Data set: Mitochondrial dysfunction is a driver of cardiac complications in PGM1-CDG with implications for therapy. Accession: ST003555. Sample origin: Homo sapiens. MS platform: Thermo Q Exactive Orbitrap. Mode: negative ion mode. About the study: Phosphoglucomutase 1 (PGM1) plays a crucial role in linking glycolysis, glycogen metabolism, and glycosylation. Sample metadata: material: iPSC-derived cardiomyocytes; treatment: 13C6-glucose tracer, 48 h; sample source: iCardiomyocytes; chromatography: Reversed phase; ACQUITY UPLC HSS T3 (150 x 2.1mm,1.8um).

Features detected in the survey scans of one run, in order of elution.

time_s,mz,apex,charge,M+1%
544,191.960,4.9e5,-,-
545,399.948,1.6e6,1,26
545,74.024,6.1e5,-,-
545,226.012,3.3e6,-,-
545,184.073,2.4e6,-,-
545,90.019,1.8e6,-,-
545,249.988,9.9e5,-,-
545,197.895,5.4e5,-,-
546,182.066,6.1e6,1,10
546,190.011,9.6e6,-,-
546,121.030,2.8e6,-,-
546,206.055,1.2e6,-,-
546,89.026,6.8e5,-,-
547,122.025,2.6e6,-,-
547,204.048,4.2e6,-,-
547,103.040,2.6e6,-,-
547,87.009,1.8e6,-,-
547,218.066,5.3e5,-,-
548,203.083,8.9e5,-,-
549,78.959,4.7e6,-,-
549,92.036,4.8e6,-,-
549,164.012,4.2e6,-,-
549,174.037,3.8e6,-,-
549,184.073,2.0e6,-,-
550,128.033,3.1e6,-,-
550,240.996,5.7e5,-,-
551,207.058,1.7e7,-,-
551,136.892,9.8e6,-,-
551,206.055,1.6e6,-,-
551,204.048,4.5e6,1,11
551,130.944,4.2e6,-,-
551,228.960,1.5e6,-,-
551,223.032,5.1e5,-,-
551,128.049,4.9e5,-,-
552,103.040,3.8e6,-,-
552,220.074,5.6e5,-,-
553,116.929,1.1e7,-,-
553,221.077,9.7e6,1,6
553,187.001,1.6e6,-,-
553,206.055,1.5e6,-,-
553,355.207,5.0e5,-,-
553,227.960,1.6e7,1,5
553,129.032,2.2e6,-,-
553,228.960,1.7e6,1,13
553,225.966,8.3e5,-,-
553,133.052,5.5e5,-,-
554,78.959,6.6e6,-,-
554,218.067,1.3e6,1,17
555,190.011,1.4e7,-,-
555,287.052,1.4e6,-,-
555,111.020,9.4e5,-,-
555,116.929,1.7e7,-,-
555,132.049,9.2e5,-,-
556,243.059,8.3e6,1,6
556,240.049,1.1e6,-,-
556,292.068,9.9e5,1,33
556,131.045,9.3e5,-,-
556,189.008,6.0e5,-,-
556,236.925,5.7e5,-,-
556,239.927,5.2e5,-,-
556,233.924,4.9e5,-,-
557,257.078,7.5e6,1,11
557,164.012,5.4e6,-,-
557,188.022,1.6e6,-,-
557,207.975,1.2e6,-,-
557,235.924,1.0e6,-,-
557,279.935,5.9e5,-,-
557,226.012,1.7e7,1,6
557,279.059,2.5e6,1,10
557,208.973,9.9e5,-,-
557,234.925,8.2e5,-,-
557,209.971,5.5e5,-,-
558,141.017,1.3e7,-,-
558,231.926,7.5e5,-,-
558,115.921,1.6e7,-,-
558,276.996,6.7e5,-,-
559,237.924,1.2e6,-,-
559,243.976,7.8e5,-,-
560,259.022,1.5e7,-,-
560,210.038,5.1e6,1,8
560,247.994,3.6e6,1,5
560,185.994,1.6e6,-,-
560,265.042,1.6e6,-,-
560,224.023,1.1e6,-,-
560,356.998,8.2e5,-,-
560,187.991,5.8e5,-,-
561,174.038,7.5e6,-,-
561,206.077,1.8e6,-,-
561,235.973,3.9e6,-,-
561,238.033,5.5e5,-,-
562,260.025,9.4e5,-,-
562,78.959,8.7e6,-,-
563,115.921,1.7e7,-,-
563,171.007,4.4e6,1,4
564,151.990,6.0e5,-,-
564,194.946,2.6e6,-,-
564,99.009,1.0e6,-,-
565,174.017,1.8e6,-,-
565,218.064,6.4e5,-,-
565,208.983,5.9e5,-,-
565,234.976,8.8e6,-,-
565,91.031,4.9e6,-,-
565,211.993,4.0e6,-,-
565,236.971,3.3e6,-,-
565,154.928,2.5e6,-,-
565,132.946,2.3e6,-,-
565,149.993,1.8e6,-,-
565,202.033,1.3e6,-,-
565,213.908,1.1e6,-,-
565,130.957,1.0e6,-,-
565,211.929,7.9e5,-,-
565,196.092,7.4e5,-,-
565,156.925,7.1e5,-,-
565,212.910,6.9e5,-,-
565,195.051,6.7e5,-,-
565,189.864,5.9e5,-,-
566,235.974,5.0e6,1,7
566,216.928,2.0e6,-,-
566,171.028,1.0e6,-,-
566,298.142,8.2e5,-,-
566,210.931,5.7e5,-,-
566,132.030,5.7e5,-,-
567,91.031,4.4e6,-,-
568,99.009,1.0e6,-,-
569,280.168,7.3e5,-,-
569,316.978,5.7e5,-,-
569,174.947,7.5e5,-,-
570,119.035,7.1e6,-,-
570,194.095,2.2e6,-,-
570,78.919,1.0e6,-,-
570,210.090,4.9e5,-,-
571,87.009,1.5e7,-,-
572,99.009,1.0e6,-,-
572,208.950,6.9e5,-,-
572,235.979,5.9e5,-,-
573,87.009,1.5e7,-,-
573,103.040,1.4e7,-,-
574,80.917,1.2e6,-,-
574,130.944,9.0e6,-,-
574,91.031,3.0e6,-,-
574,158.939,5.6e5,-,-
575,87.009,1.6e7,-,-
575,103.040,1.5e7,-,-
575,179.067,6.4e5,-,-
577,307.073,4.9e5,-,-
577,428.042,6.5e5,1,44
578,115.921,1.8e7,-,-
578,306.067,5.6e5,-,-
579,99.009,1.0e6,-,-
580,426.035,1.0e6,-,-
580,405.056,1.1e6,-,-
580,313.089,7.8e5,-,-
580,362.993,4.9e5,-,-
581,217.083,5.8e5,-,-
582,220.093,5.1e6,1,7
582,304.060,7.6e5,-,-
582,311.093,1.7e7,1,21
582,330.064,5.0e6,-,-
582,404.053,4.6e6,-,-
582,406.060,2.6e6,-,-
582,613.161,1.8e6,1,52
582,617.174,1.7e6,-,-
582,407.063,1.4e6,-,-
582,333.075,1.2e6,1,24
582,619.181,8.9e5,-,-
582,639.156,6.1e5,-,-
582,620.184,6.1e5,1,55
583,328.058,8.3e6,1,24
583,615.168,2.4e6,1,63
583,331.068,2.3e6,-,-
583,332.071,2.3e6,-,-
583,408.067,1.4e6,-,-
583,618.178,1.4e6,-,-
583,312.085,1.3e6,-,-
583,272.089,1.1e6,1,22
583,274.095,6.8e5,-,-
583,637.149,6.8e5,-,-
583,409.070,6.5e5,-,-
583,635.143,6.3e5,1,48
584,307.074,7.1e5,-,-
584,406.001,5.9e5,-,-
584,338.066,5.3e5,1,28
585,360.122,7.9e5,1,31
585,354.060,5.8e5,-,-
586,91.031,1.7e6,1,13
586,100.004,5.5e5,-,-
587,110.985,4.0e6,-,-
587,149.056,2.5e6,-,-
587,105.019,5.3e5,-,-
588,155.002,7.6e6,-,-
590,169.062,5.5e5,-,-
591,130.944,1.1e7,-,-
591,146.046,2.5e6,-,-
591,134.047,9.4e5,-,-
592,171.030,1.9e6,-,-
592,201.026,1.2e6,-,-
592,216.854,6.9e5,-,-
592,222.999,6.3e5,-,-
593,75.009,3.0e6,-,-
593,118.927,1.2e6,-,-
593,116.035,9.3e5,-,-
593,317.976,8.6e5,-,-
593,184.986,8.5e5,-,-
593,238.870,7.9e5,-,-
593,260.976,6.2e5,-,-
593,155.002,8.7e6,-,-
593,160.062,6.1e6,1,7
593,178.973,5.2e6,-,-
593,117.929,5.0e6,-,-
593,114.934,2.3e6,-,-
593,127.001,2.2e6,-,-
593,206.968,1.7e6,-,-
593,240.871,1.0e6,-,-
593,346.295,5.6e5,-,-
593,144.967,5.2e5,-,-
594,217.003,1.4e6,-,-
594,91.031,1.2e6,-,-
594,99.009,1.0e6,-,-
594,72.993,9.7e5,-,-
594,136.040,8.1e5,-,-
594,234.872,6.5e5,-,-
594,271.940,5.1e5,-,-
595,156.991,1.2e6,-,-
595,300.127,1.1e6,1,11
595,237.871,7.3e5,-,-
596,140.012,2.3e6,-,-
598,87.009,1.8e7,-,-
600,177.012,1.1e6,-,-
600,181.947,1.9e6,-,-
600,119.947,5.0e5,-,-
602,188.018,1.2e6,-,-
603,237.950,1.0e6,-,-
606,133.992,8.2e5,-,-
607,87.009,1.8e7,-,-
607,376.208,5.9e5,-,-
609,161.914,1.2e7,-,-
609,146.966,8.6e6,-,-
609,143.992,4.9e6,-,-
609,124.984,4.5e6,-,-
609,171.986,4.2e6,-,-
609,159.965,1.8e6,-,-
609,162.914,1.3e6,-,-
610,326.193,2.6e6,1,13
610,159.919,5.7e5,-,-
611,90.019,7.1e6,-,-
614,130.051,1.5e6,-,-
614,133.061,1.3e6,-,-
616,174.996,2.4e6,-,-
618,130.944,1.2e7,-,-
621,172.022,7.0e6,-,-
621,200.017,3.1e6,-,-
621,216.048,9.8e5,-,-
622,130.944,1.2e7,-,-
622,155.002,8.3e6,-,-
622,119.035,6.8e6,-,-
622,186.007,7.7e5,-,-
622,203.027,3.0e6,-,-
622,209.978,1.8e6,-,-
622,187.996,1.2e6,-,-
623,259.022,8.8e5,-,-
623,254.025,6.4e5,-,-
624,667.119,4.9e6,1,25
624,672.135,1.7e6,1,23
624,666.115,8.3e5,2,40
624,667.620,6.1e5,-,-
625,662.102,2.6e6,1,31
625,664.610,8.9e5,2,106
625,671.132,5.0e5,-,-
626,172.022,6.8e6,-,-
627,89.016,2.7e6,1,4
627,130.944,1.2e7,-,-
627,202.903,6.8e5,-,-
628,122.025,4.5e6,-,-
628,116.921,3.5e6,-,-
628,90.020,5.2e5,-,-
631,115.040,3.0e6,1,6
632,199.038,1.2e6,-,-
632,159.894,1.3e6,-,-
632,156.895,1.2e6,-,-
632,161.894,8.0e5,-,-
632,158.893,7.4e5,-,-
632,201.904,6.1e5,-,-
633,155.002,9.7e6,-,-
633,142.051,5.5e5,-,-
634,130.944,1.3e7,-,-
634,194.095,1.1e6,-,-
636,92.035,1.1e7,-,-
636,155.002,1.0e7,-,-
636,100.934,6.7e6,-,-
636,117.929,4.6e6,-,-
642,164.896,7.7e5,-,-
642,130.944,1.5e7,-,-
642,121.030,4.5e6,-,-
642,132.924,4.2e6,-,-
642,185.043,3.8e6,1,7
642,116.921,3.7e6,-,-
642,204.904,9.5e5,-,-
642,198.905,5.9e5,-,-
643,223.020,2.2e6,1,8
643,162.894,2.0e6,-,-
643,213.038,1.3e6,1,10
643,156.001,5.5e5,-,-
643,144.967,5.2e5,-,-
643,145.062,1.8e6,-,-
644,99.926,2.8e6,-,-
650,158.893,6.7e5,-,-
653,193.082,1.5e6,-,-
654,100.934,6.4e6,-,-
654,158.893,6.1e5,-,-
654,295.042,7.3e6,1,10
654,317.024,5.2e5,-,-
655,116.927,5.7e5,-,-
657,130.944,1.3e7,-,-
657,88.012,2.2e6,-,-
657,160.893,1.3e6,-,-
657,251.015,1.0e6,-,-
658,176.909,7.3e5,-,-
658,158.893,6.7e5,-,-
658,170.015,5.4e5,-,-
659,169.012,9.4e6,-,-
659,155.002,9.0e6,-,-
660,96.970,1.6e7,-,-
660,173.910,5.1e5,-,-
663,197.007,3.8e6,-,-
663,158.893,6.5e5,-,-
666,96.970,1.5e7,-,-
666,145.051,1.6e6,-,-
668,100.934,6.3e6,-,-
670,96.970,1.5e7,-,-
670,155.002,9.3e6,-,-
670,169.012,8.9e6,-,-
670,182.997,7.9e5,-,-
671,166.082,1.2e6,-,-
673,130.944,1.2e7,-,-
673,332.199,6.1e5,-,-
676,100.934,6.2e6,-,-
677,352.158,4.8e6,-,-
681,132.924,4.1e6,-,-
681,158.893,5.8e5,-,-
682,100.934,6.8e6,-,-
683,390.231,6.3e5,-,-
683,116.921,3.7e6,-,-
683,204.088,1.7e6,-,-
683,174.114,1.0e6,-,-
684,130.944,1.3e7,-,-
684,353.161,6.5e5,-,-
684,159.122,4.9e5,-,-
686,87.045,1.0e7,-,-
686,174.908,5.1e5,-,-
688,101.024,9.4e6,-,-
689,87.045,1.2e7,-,-
690,100.934,6.1e6,-,-
691,130.944,1.3e7,-,-
691,101.024,1.0e7,-,-
691,212.075,6.5e6,-,-
692,96.970,9.7e6,-,-
692,117.056,3.1e6,-,-
694,87.045,1.4e7,-,-
695,230.176,5.8e5,-,-
695,103.040,1.7e7,-,-
695,99.926,2.7e6,-,-
697,100.934,6.9e6,-,-
697,155.002,8.7e6,-,-
698,130.944,1.4e7,-,-
698,101.024,1.4e7,-,-
699,96.970,9.9e6,-,-
699,155.002,9.0e6,-,-
699,158.119,5.3e6,-,-
699,132.924,4.5e6,-,-
699,116.921,4.2e6,-,-
699,121.030,4.0e6,-,-
699,234.135,2.0e6,-,-
699,133.051,1.2e6,-,-
700,130.944,1.5e7,-,-
701,172.958,3.0e6,-,-
701,153.019,8.2e5,-,-
703,103.040,1.5e7,-,-
704,232.979,6.0e5,-,-
705,130.944,1.5e7,-,-
705,155.002,9.0e6,-,-
705,100.934,6.6e6,-,-
705,122.025,3.9e6,-,-
705,115.040,2.7e6,-,-
705,156.067,1.8e6,1,8
705,168.067,5.8e5,-,-
706,103.040,1.4e7,-,-
709,119.035,5.7e6,-,-
710,117.056,5.0e6,-,-
711,155.002,8.2e6,-,-
711,184.062,5.5e5,-,-
712,212.075,7.5e6,-,-
713,154.948,4.9e5,-,-
715,103.040,1.2e7,-,-
720,130.944,1.3e7,-,-
720,116.921,3.7e6,-,-
721,158.119,5.1e6,-,-
721,183.027,2.9e6,-,-
721,146.082,5.5e5,-,-
722,300.106,1.5e6,1,13
722,437.214,9.9e5,1,19
